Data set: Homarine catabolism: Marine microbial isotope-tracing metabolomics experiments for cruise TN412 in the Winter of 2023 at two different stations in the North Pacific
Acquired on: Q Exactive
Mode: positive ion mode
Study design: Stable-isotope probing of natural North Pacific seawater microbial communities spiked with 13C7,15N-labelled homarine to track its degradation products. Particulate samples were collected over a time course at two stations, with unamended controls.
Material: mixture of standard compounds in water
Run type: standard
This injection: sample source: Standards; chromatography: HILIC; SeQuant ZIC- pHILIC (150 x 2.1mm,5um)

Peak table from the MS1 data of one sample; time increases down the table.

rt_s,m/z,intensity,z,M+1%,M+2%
660,185.092,3.9e4,-,-,-
660,91.042,3.1e4,-,-,-
660,103.039,2.6e4,-,-,-
661,101.071,2.7e4,-,-,-
662,202.069,1.1e5,-,-,-
662,430.067,5.7e4,-,-,-
662,388.109,4.0e4,-,-,-
662,199.181,3.4e4,-,-,-
662,213.094,3.3e4,-,-,-
662,451.054,3.0e4,-,-,-
662,289.015,2.9e4,-,-,-
663,84.045,1.1e5,-,-,-
663,73.029,5.0e4,-,-,-
663,60.058,4.8e4,-,-,-
663,406.119,3.9e4,-,-,-
663,97.089,3.8e4,-,-,-
663,134.081,3.5e4,-,-,-
663,245.051,3.2e4,-,-,-
663,157.097,2.9e4,-,-,-
663,350.037,2.4e4,-,-,-
663,243.027,1.4e5,-,-,-
663,117.055,1.2e5,-,-,-
663,126.055,1.1e5,-,-,-
663,431.103,8.4e4,1,41,-
663,348.039,7.3e4,-,-,-
663,393.063,7.2e4,-,-,-
663,99.045,5.3e4,-,-,-
663,266.124,5.0e4,-,-,-
663,72.045,4.8e4,-,-,-
663,71.050,4.8e4,-,-,-
663,438.141,4.0e4,-,-,-
663,126.092,4.0e4,-,-,-
663,149.081,3.9e4,-,-,-
663,226.108,3.6e4,-,-,-
663,432.009,3.4e4,-,-,-
663,284.044,3.3e4,-,-,-
663,192.087,3.1e4,-,-,-
663,479.032,2.7e4,-,-,-
663,395.061,2.6e4,-,-,-
663,236.074,2.3e4,-,-,-
664,349.073,1.2e5,1,35,-
664,96.045,8.2e4,-,-,-
664,236.113,5.1e4,-,-,-
664,114.055,4.7e4,-,-,-
664,349.041,4.5e4,-,-,-
664,494.099,4.2e4,-,-,-
664,160.097,4.2e4,-,-,-
664,308.134,4.1e4,-,-,-
664,324.077,4.1e4,-,-,-
664,352.036,3.3e4,-,-,-
664,313.143,3.3e4,-,-,-
664,116.017,3.2e4,-,-,-
664,187.061,2.9e4,-,-,-
664,249.035,2.7e4,-,-,-
665,290.049,1.3e5,-,-,-
665,113.060,8.7e4,-,-,-
665,477.033,6.4e4,-,-,-
665,156.991,4.0e4,-,-,-
665,394.065,3.9e4,-,-,-
665,135.102,3.5e4,-,-,-
665,111.092,3.0e4,-,-,-
665,89.108,2.5e4,-,-,-
665,114.128,2.4e4,-,-,-
666,193.134,3.6e4,-,-,-
666,223.095,2.8e4,-,-,-
667,128.071,7.5e4,-,-,-
667,241.068,3.1e4,-,-,-
667,82.066,3.0e4,-,-,-
668,104.107,2.7e4,-,-,-
669,201.076,5.0e4,-,-,-
669,213.073,4.1e4,-,-,-
669,158.154,3.5e4,-,-,-
669,219.086,2.9e4,-,-,-
669,85.077,2.5e4,-,-,-
670,191.092,1.5e5,-,-,-
670,176.092,7.7e4,-,-,-
670,370.047,6.6e4,-,-,-
670,208.118,6.4e4,-,-,-
671,204.053,5.7e4,-,-,-
671,173.081,4.8e4,-,-,-
671,346.098,2.6e4,-,-,-
671,125.108,2.5e4,-,-,-
671,143.040,2.4e4,-,-,-
672,89.072,4.1e4,-,-,-
672,60.058,3.9e4,-,-,-
672,248.170,2.9e4,-,-,-
673,290.269,3.1e4,-,-,-
673,245.096,2.7e4,-,-,-
673,523.896,2.4e4,-,-,-
673,304.248,2.4e4,-,-,-
674,182.027,2.6e4,-,-,-
674,100.040,2.4e4,-,-,-
674,282.079,2.2e4,-,-,-
674,113.110,1.1e5,-,-,-
674,183.062,5.9e4,-,-,-
674,224.088,4.5e4,-,-,-
674,170.027,2.2e4,-,-,-
675,212.074,8.6e4,-,-,-
675,112.062,5.3e4,-,-,-
675,185.077,2.7e4,-,-,-
